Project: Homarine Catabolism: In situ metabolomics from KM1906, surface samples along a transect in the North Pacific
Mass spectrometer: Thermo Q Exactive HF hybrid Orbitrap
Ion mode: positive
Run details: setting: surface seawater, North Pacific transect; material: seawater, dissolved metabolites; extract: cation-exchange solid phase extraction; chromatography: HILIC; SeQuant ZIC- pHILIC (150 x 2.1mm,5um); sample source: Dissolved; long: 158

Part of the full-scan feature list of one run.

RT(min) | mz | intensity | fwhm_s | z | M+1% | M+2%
14.32 | 86.097 | 2.7e4 | 12 | - | - | -
14.32 | 144.081 | 2.1e4 | 13 | - | - | -
14.32 | 254.973 | 2.0e4 | 22 | - | - | -
14.32 | 241.003 | 1.9e4 | 40 | - | - | -
14.32 | 675.936 | 1.8e4 | 19 | - | - | -
14.32 | 188.128 | 1.7e4 | 163 | - | - | -
14.32 | 369.967 | 1.7e4 | 18 | - | - | -
14.32 | 135.067 | 1.7e4 | 28 | - | - | -
14.32 | 604.911 | 1.7e4 | 7 | - | - | -
14.32 | 407.936 | 1.6e4 | 20 | - | - | -
14.32 | 180.102 | 1.5e4 | 21 | - | - | -
14.32 | 227.201 | 1.5e4 | 64 | - | - | -
14.34 | 102.128 | 7.2e4 | 74 | - | - | -
14.34 | 440.993 | 2.3e4 | 20 | - | - | -
14.34 | 202.180 | 2.0e4 | 37 | - | - | -
14.36 | 60.058 | 4.5e4 | 48 | - | - | -
14.36 | 670.980 | 1.8e4 | 6 | - | - | -
14.36 | 116.082 | 1.7e4 | 20 | - | - | -
14.36 | 228.105 | 1.5e4 | 18 | - | - | -
14.37 | 709.994 | 4.9e4 | 14 | - | - | -
14.37 | 823.991 | 2.8e4 | 12 | - | - | -
14.37 | 365.012 | 2.3e4 | 15 | - | - | -
14.37 | 110.060 | 2.2e4 | 77 | - | - | -
14.37 | 460.983 | 2.0e4 | 13 | - | - | -
14.37 | 166.050 | 1.9e4 | 29 | - | - | -
14.37 | 212.165 | 1.6e4 | 125 | - | - | -
14.39 | 827.947 | 5.3e4 | 15 | - | - | -
14.39 | 599.956 | 3.1e4 | 17 | - | - | -
14.39 | 824.989 | 2.7e4 | 14 | - | - | -
14.39 | 711.891 | 2.4e4 | 18 | - | - | -
14.39 | 768.971 | 2.3e4 | 6 | - | - | -
14.39 | 829.944 | 2.2e4 | 14 | - | - | -
14.39 | 251.985 | 2.0e4 | 143 | - | - | -
14.39 | 420.332 | 1.8e4 | 120 | - | - | -
14.39 | 826.468 | 1.5e4 | 9 | - | - | -
14.40 | 223.977 | 6.0e4 | 241 | - | - | -
14.40 | 122.060 | 1.9e4 | 43 | - | - | -
14.40 | 89.060 | 1.6e4 | 32 | - | - | -
14.42 | 652.978 | 2.5e4 | 14 | 1 | 54 | -
14.42 | 211.062 | 1.5e4 | 11 | - | - | -
14.43 | 251.991 | 6.1e4 | 149 | - | - | -
14.43 | 575.978 | 2.8e4 | 13 | - | - | -
14.43 | 650.501 | 2.7e4 | 6 | - | - | -
14.43 | 350.944 | 1.7e4 | 12 | - | - | -
14.43 | 216.160 | 1.5e4 | 19 | - | - | -
14.45 | 136.022 | 8.8e4 | 475 | - | - | -
14.45 | 135.024 | 3.8e4 | 16 | - | - | -
14.45 | 767.972 | 3.3e4 | 11 | - | - | -
14.45 | 765.495 | 2.9e4 | 10 | - | - | -
14.45 | 766.494 | 2.4e4 | 10 | - | - | -
14.45 | 129.091 | 1.5e4 | 92 | - | - | -
14.46 | 250.018 | 4.3e4 | 16 | - | - | -
14.46 | 825.469 | 2.2e4 | 10 | - | - | -
14.46 | 184.024 | 2.1e4 | 15 | - | - | -
14.46 | 713.952 | 1.6e4 | 12 | - | - | -
14.48 | 822.992 | 7.5e4 | 12 | - | - | -
14.50 | 710.476 | 3.0e4 | 8 | 1 | 57 | -
14.50 | 484.961 | 2.3e4 | 7 | - | - | -
14.50 | 416.373 | 1.5e4 | 17 | - | - | -
14.51 | 77.039 | 4.0e4 | 38 | - | - | -
14.51 | 596.898 | 2.9e4 | 19 | - | - | -
14.51 | 447.347 | 1.6e4 | 28 | - | - | -
14.51 | 178.036 | 1.5e4 | 11 | - | - | -
14.53 | 716.847 | 1.6e4 | 19 | - | - | -
14.54 | 235.950 | 6.3e4 | 25 | - | - | -
14.54 | 481.904 | 3.9e4 | 22 | - | - | -
14.54 | 366.910 | 2.9e4 | 24 | - | - | -
14.54 | 832.902 | 2.2e4 | 7 | - | - | -
14.54 | 445.948 | 2.1e4 | 8 | - | - | -
14.54 | 161.059 | 2.0e4 | 21 | - | - | -
14.54 | 722.864 | 2.0e4 | 7 | - | - | -
14.54 | 340.348 | 1.8e4 | 26 | - | - | -
14.54 | 279.019 | 1.6e4 | 6 | - | - | -
14.56 | 717.908 | 4.9e4 | 21 | - | - | -
14.56 | 612.825 | 2.2e4 | 6 | - | - | -
14.56 | 183.102 | 2.0e4 | 20 | - | - | -
14.56 | 215.961 | 1.5e4 | 11 | - | - | -
14.58 | 179.010 | 5.0e4 | 12 | - | - | -
14.58 | 292.942 | 4.7e4 | 12 | - | - | -
14.58 | 607.869 | 3.9e4 | 8 | - | - | -
14.58 | 139.988 | 2.8e4 | 74 | - | - | -
14.58 | 176.962 | 2.0e4 | 42 | - | - | -
14.58 | 281.008 | 1.8e4 | 10 | - | - | -
14.58 | 169.086 | 1.6e4 | 90 | - | - | -
14.58 | 375.930 | 1.6e4 | 10 | - | - | -
14.59 | 86.061 | 8.4e4 | 17 | - | - | -
14.59 | 260.001 | 7.8e4 | 32 | - | - | -
14.59 | 285.964 | 6.0e4 | 8 | - | - | -
14.59 | 240.906 | 4.9e4 | 10 | - | - | -
14.59 | 377.882 | 4.5e4 | 6 | - | - | -
14.59 | 492.876 | 4.2e4 | 6 | - | - | -
14.59 | 340.865 | 4.2e4 | 8 | - | - | -
14.59 | 158.912 | 2.9e4 | 10 | - | - | -
14.59 | 412.891 | 2.3e4 | 8 | - | - | -
14.59 | 450.904 | 2.1e4 | 8 | - | - | -
14.59 | 491.814 | 1.9e4 | 8 | - | - | -
14.59 | 209.154 | 1.7e4 | 89 | - | - | -
14.59 | 295.917 | 1.5e4 | 7 | - | - | -
14.61 | 166.015 | 4.9e4 | 9 | - | - | -
14.61 | 338.924 | 4.5e4 | 7 | - | - | -
14.61 | 284.197 | 4.1e4 | 113 | - | - | -
14.61 | 278.862 | 3.6e4 | 9 | - | - | -
14.61 | 497.831 | 3.3e4 | 5 | - | - | -
14.61 | 144.934 | 3.0e4 | 10 | - | - | -
14.61 | 297.898 | 2.9e4 | 8 | - | - | -
14.61 | 502.787 | 2.7e4 | 4 | - | - | -
14.61 | 417.847 | 2.7e4 | 6 | - | - | -
14.61 | 261.943 | 2.3e4 | 13 | - | - | -
14.61 | 405.913 | 2.2e4 | 7 | - | - | -
14.61 | 244.024 | 1.9e4 | 32 | - | - | -
14.61 | 460.815 | 1.8e4 | 9 | - | - | -
14.61 | 335.910 | 1.7e4 | 11 | - | - | -
14.62 | 218.975 | 4.9e4 | 17 | - | - | -
14.62 | 264.884 | 3.1e4 | 10 | - | - | -
14.62 | 319.879 | 2.6e4 | 6 | - | - | -
14.62 | 224.979 | 2.2e4 | 14 | - | - | -
14.62 | 202.997 | 1.7e4 | 9 | - | - | -
14.62 | 354.027 | 1.7e4 | 10 | - | - | -
14.62 | 82.053 | 1.7e4 | 99 | - | - | -
14.62 | 303.914 | 1.5e4 | 7 | - | - | -
14.62 | 404.819 | 1.5e4 | 6 | - | - | -
14.64 | 284.870 | 6.4e4 | 7 | - | - | -
14.64 | 240.956 | 6.3e4 | 10 | - | - | -
14.64 | 378.906 | 4.1e4 | 17 | - | - | -
14.64 | 300.928 | 3.8e4 | 24 | - | - | -
14.64 | 166.916 | 2.1e4 | 12 | - | - | -
14.64 | 520.355 | 1.9e4 | 9 | - | - | -
14.66 | 239.923 | 4.7e4 | 14 | - | - | -
14.66 | 420.878 | 4.7e4 | 13 | - | - | -
14.66 | 180.894 | 3.0e4 | 13 | - | - | -
14.66 | 342.900 | 2.9e4 | 12 | - | - | -
14.66 | 306.852 | 2.4e4 | 5 | - | - | -
14.66 | 618.804 | 2.2e4 | 7 | - | - | -
14.66 | 354.051 | 2.0e4 | 22 | - | - | -
14.66 | 205.947 | 1.7e4 | 10 | - | - | -
14.66 | 357.099 | 1.6e4 | 6 | - | - | -
14.66 | 97.085 | 1.6e4 | 21 | - | - | -
14.67 | 204.913 | 5.2e4 | 13 | - | - | -
14.67 | 498.855 | 4.8e4 | 14 | 1 | 31 | -
14.67 | 373.950 | 2.8e4 | 19 | - | - | -
14.67 | 520.837 | 2.1e4 | 6 | - | - | -
14.67 | 270.885 | 1.9e4 | 13 | - | - | -
14.67 | 442.860 | 1.8e4 | 15 | - | - | -
14.67 | 199.930 | 1.7e4 | 9 | - | - | -
14.67 | 576.833 | 1.7e4 | 18 | - | - | -
14.67 | 223.945 | 1.6e4 | 10 | - | - | -
14.69 | 238.888 | 1.9e4 | 15 | - | - | -
14.69 | 159.065 | 1.9e4 | 84 | - | - | -
14.69 | 101.079 | 1.6e4 | 58 | - | - | -
14.72 | 174.113 | 1.9e4 | 30 | - | - | -
14.72 | 115.050 | 1.8e4 | 120 | - | - | -
14.73 | 130.061 | 1.6e4 | 48 | - | - | -
14.73 | 129.957 | 1.6e4 | 9 | - | - | -
14.76 | 416.862 | 1.8e4 | 40 | - | - | -
14.76 | 294.972 | 1.8e4 | 62 | - | - | -
14.76 | 261.143 | 1.6e4 | 12 | - | - | -
14.80 | 89.108 | 5.2e4 | 186 | - | - | -
14.80 | 208.935 | 2.2e4 | 56 | - | - | -
14.80 | 338.885 | 2.1e4 | 28 | - | - | -
14.80 | 369.135 | 1.7e4 | 59 | - | - | -
14.80 | 109.065 | 1.7e4 | 35 | - | - | -
14.81 | 313.996 | 3.6e4 | 37 | - | - | -
14.81 | 274.894 | 1.6e4 | 40 | - | - | -
14.81 | 277.098 | 1.6e4 | 12 | - | - | -
14.86 | 193.002 | 2.3e4 | 62 | - | - | -
14.88 | 162.984 | 1.7e4 | 65 | - | - | -
14.89 | 416.373 | 1.9e4 | 27 | - | - | -
14.89 | 70.041 | 1.5e4 | 6 | - | - | -
14.91 | 214.984 | 1.9e4 | 53 | - | - | -
14.91 | 279.903 | 1.9e4 | 46 | - | - | -
14.91 | 84.058 | 1.8e4 | 105 | - | - | -
14.92 | 77.039 | 3.3e4 | 20 | - | - | -
14.92 | 156.077 | 1.6e4 | 95 | - | - | -
14.94 | 234.077 | 7.5e4 | 188 | - | - | -
14.94 | 124.041 | 1.8e4 | 17 | - | - | -
14.95 | 378.863 | 1.8e4 | 28 | - | - | -
14.95 | 143.011 | 1.7e4 | 21 | - | - | -
15.00 | 261.121 | 2.5e4 | 62 | - | - | -
15.02 | 294.952 | 5.4e4 | 184 | - | - | -
15.03 | 399.347 | 1.9e4 | 13 | - | - | -
15.03 | 124.041 | 1.7e4 | 17 | - | - | -
15.05 | 156.991 | 2.1e4 | 91 | - | - | -
15.06 | 60.058 | 3.6e4 | 70 | - | - | -
15.06 | 335.978 | 2.4e4 | 107 | - | - | -
15.08 | 178.986 | 2.2e4 | 72 | - | - | -
15.10 | 357.099 | 2.1e4 | 45 | - | - | -
15.10 | 200.968 | 1.6e4 | 53 | - | - | -
15.10 | 295.973 | 1.6e4 | 62 | - | - | -
15.10 | 680.480 | 1.5e4 | 6 | - | - | -
15.11 | 77.039 | 4.0e4 | 23 | - | - | -
15.11 | 227.278 | 1.7e4 | 43 | - | - | -
15.13 | 401.887 | 5.7e4 | 179 | - | - | -
15.13 | 600.850 | 2.3e4 | 36 | - | - | -
15.13 | 477.869 | 2.1e4 | 33 | - | - | -
15.13 | 215.164 | 1.6e4 | 34 | - | - | -
15.13 | 152.128 | 1.6e4 | 119 | - | - | -
15.13 | 468.942 | 1.6e4 | 16 | - | - | -
15.14 | 186.953 | 2.3e4 | 49 | - | - | -
15.14 | 207.018 | 2.2e4 | 23 | - | - | -
15.14 | 447.347 | 1.5e4 | 51 | - | - | -
